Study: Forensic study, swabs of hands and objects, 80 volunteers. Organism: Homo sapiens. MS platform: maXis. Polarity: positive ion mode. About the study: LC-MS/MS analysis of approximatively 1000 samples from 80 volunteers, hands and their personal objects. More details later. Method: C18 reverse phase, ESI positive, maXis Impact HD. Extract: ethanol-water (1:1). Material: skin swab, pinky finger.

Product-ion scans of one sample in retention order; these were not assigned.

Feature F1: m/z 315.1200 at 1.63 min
149.028:24 / 149.057:100 / 150.071:22 / 151.007:39 / 161.000:34 /
170.938:24 / 193.129:30 / 195.024:33 / 199.814:3 / 201.173:3 /
211.903:13 / 218.893:21 / 239.066:36 / 241.028:3 / 242.961:17 /
245.095:37 / 248.988:28 / 257.089:24 / 267.302:3 / 271.085:39 /
281.177:7 / 288.112:27 / 292.036:16 / 294.197:3 / 313.165:27 /
313.309:30

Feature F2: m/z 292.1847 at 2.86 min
81.083:56 / 99.045:37 / 102.089:48 / 107.045:32 / 123.110:52 /
123.134:36 / 143.091:49 / 145.046:36 / 145.096:38 / 149.091:29 /
156.094:44 / 167.102:40 / 184.131:39 / 202.097:100 / 214.221:36 /
215.025:39 / 216.123:36 / 223.817:36 / 225.172:48 / 227.038:48 /
228.123:36 / 231.063:39 / 234.031:36 / 234.180:36 / 238.900:59 /
239.814:60 / 243.137:42 / 246.147:56 / 250.165:33 / 250.930:36 /
263.080:63 / 273.082:45 / 275.043:47

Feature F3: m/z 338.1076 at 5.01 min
140.146:51 / 158.935:97 / 159.043:54 / 171.109:57 / 180.978:73 /
202.107:42 / 212.986:69 / 215.033:55 / 222.001:68 / 222.075:84 /
223.056:68 / 228.943:73 / 229.958:54 / 239.807:41 / 253.075:68 /
254.072:53 / 270.114:16 / 271.055:57 / 273.174:46 / 276.033:15 /
277.061:100 / 277.164:65 / 279.014:57 / 286.061:47 / 286.182:65 /
297.068:42 / 298.076:88 / 298.176:77 / 299.072:46 / 333.055:38

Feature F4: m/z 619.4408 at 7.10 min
117.093:6 / 126.085:7 / 245.016:7 / 282.173:8 / 337.108:6 /
338.098:7 / 340.177:6 / 344.898:12 / 367.279:5 / 380.028:5 /
381.215:6 / 391.967:6 / 395.213:6 / 398.246:8 / 400.948:10 /
427.091:9 / 440.922:8 / 451.736:9 / 471.092:7 / 473.100:7 /
501.097:7 / 505.208:10 / 507.298:6 / 512.059:6 / 515.894:5 /
522.103:7 / 535.395:8 / 539.312:7 / 540.527:10 / 552.881:8 /
564.270:9 / 583.191:6 / 616.505:15 / 617.354:7 / 617.932:5 /
619.443:100

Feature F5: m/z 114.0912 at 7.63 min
99.780:7 / 102.508:28 / 111.017:36 / 111.512:38 / 114.092:100

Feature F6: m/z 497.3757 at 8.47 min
98.100:28 / 121.017:26 / 133.821:43 / 137.002:41 / 153.017:28 /
155.018:24 / 156.143:28 / 158.956:25 / 171.017:58 / 204.995:20 /
216.804:29 / 236.226:24 / 241.111:39 / 258.970:34 / 318.003:25 /
319.082:30 / 338.801:24 / 346.137:41 / 362.923:32 / 382.735:29 /
384.764:28 / 389.308:23 / 434.954:38 / 455.141:21 / 455.209:25 /
475.398:100 / 475.469:21 / 476.408:30 / 489.142:21 / 490.819:24 /
494.410:26 / 494.539:24 / 494.570:26 / 495.175:30 / 495.299:21 /
495.576:35
